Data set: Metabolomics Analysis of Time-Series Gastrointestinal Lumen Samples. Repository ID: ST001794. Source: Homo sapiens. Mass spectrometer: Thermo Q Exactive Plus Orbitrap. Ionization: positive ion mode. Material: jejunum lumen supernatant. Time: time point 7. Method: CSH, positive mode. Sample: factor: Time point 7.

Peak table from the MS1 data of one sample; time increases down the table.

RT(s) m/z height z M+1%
47 356.9107 1.7e5 - -
48 213.2287 1.1e5 - -
48 214.9577 9.9e4 - -
48 350.8939 1.1e5 - -
49 278.8943 1.6e5 - -
49 198.1966 1.2e5 - -
49 214.0644 1.0e5 - -
49 252.0469 1.0e5 - -
49 143.1548 9.5e4 - -
49 135.1021 5.9e5 - -
49 359.3002 9.8e4 - -
50 324.8945 1.3e5 - -
50 282.9063 1.2e5 - -
50 412.3073 1.1e5 - -
51 332.2808 9.7e4 - -
51 135.1021 6.2e5 - -
51 214.1480 5.2e5 - -
51 180.1602 1.2e5 - -
52 694.4038 4.0e5 1 36
52 699.3590 1.4e5 1 53
52 213.2286 1.2e5 - -
52 360.3124 9.5e4 - -
52 370.2967 3.6e5 1 22
52 542.3265 1.7e5 1 30
53 194.1183 4.5e5 - -
53 214.0307 4.2e5 - -
53 376.3074 1.1e5 - -
53 146.9810 1.6e5 - -
53 416.3175 1.0e5 - -
55 135.1021 5.4e5 - -
55 256.0834 2.3e5 - -
55 167.0135 1.3e5 - -
55 327.0794 9.8e4 - -
56 325.2387 2.7e5 1 21
56 352.2861 2.1e5 1 26
56 307.2280 2.1e5 1 27
56 396.3123 1.4e5 - -
57 476.2791 2.3e5 1 31
57 289.2173 1.1e5 - -
57 230.1412 9.7e4 - -
58 214.0679 1.1e5 - -
59 135.1021 6.0e5 - -
59 214.0358 3.8e5 - -
59 219.1961 2.2e5 - -
59 236.2227 1.6e5 - -
59 197.1683 9.4e4 - -
60 338.2679 2.1e5 1 22
60 573.3058 5.2e5 1 24
60 555.2951 4.7e5 1 33
60 187.0624 2.6e5 - -
60 595.2874 1.8e5 1 29
60 371.1642 1.5e5 1 33
61 233.2122 1.2e5 - -
61 424.3203 1.3e5 - -
61 241.2170 1.3e5 - -
61 200.2017 1.3e5 - -
61 166.0982 1.0e5 - -
62 265.2175 3.2e5 - -
62 310.2753 1.5e5 - -
62 315.1968 3.1e5 1 24
62 298.2753 1.9e5 1 33
62 480.3104 1.5e5 1 24
62 196.1620 1.5e5 - -
62 320.2574 1.2e5 - -
63 516.3082 5.5e5 1 23
63 139.1235 5.0e5 - -
63 422.3282 4.7e5 1 24
63 304.3010 3.2e5 1 22
63 523.4967 1.1e5 - -
63 123.5790 9.9e4 - -
63 135.1021 5.2e5 - -
63 355.2857 2.5e5 1 24
63 438.2158 9.9e4 - -
64 372.3121 2.7e5 1 21
64 392.2894 1.4e5 - -
64 509.4810 1.4e5 - -
64 238.2539 1.4e5 - -
64 337.2752 1.2e5 - -
64 386.3280 1.1e5 - -
64 769.3622 1.0e5 - -
64 601.5106 9.9e4 - -
64 267.1732 4.5e5 1 16
64 560.3821 1.3e5 - -
64 388.2135 1.3e5 - -
64 263.2381 1.2e5 - -
64 506.2035 1.1e5 - -
65 566.3243 1.6e5 - -
65 437.3491 1.1e5 - -
65 163.0760 1.0e5 - -
65 214.0356 4.7e5 - -
65 214.0714 2.7e5 - -
65 353.2701 2.5e5 1 30
65 491.3268 1.1e5 - -
66 135.1021 6.0e5 - -
66 542.3239 3.1e5 1 41
66 436.3438 1.6e5 - -
66 548.3454 1.6e5 - -
66 142.0044 2.6e5 - -
66 297.2048 2.1e5 - -
66 599.3218 1.4e5 - -
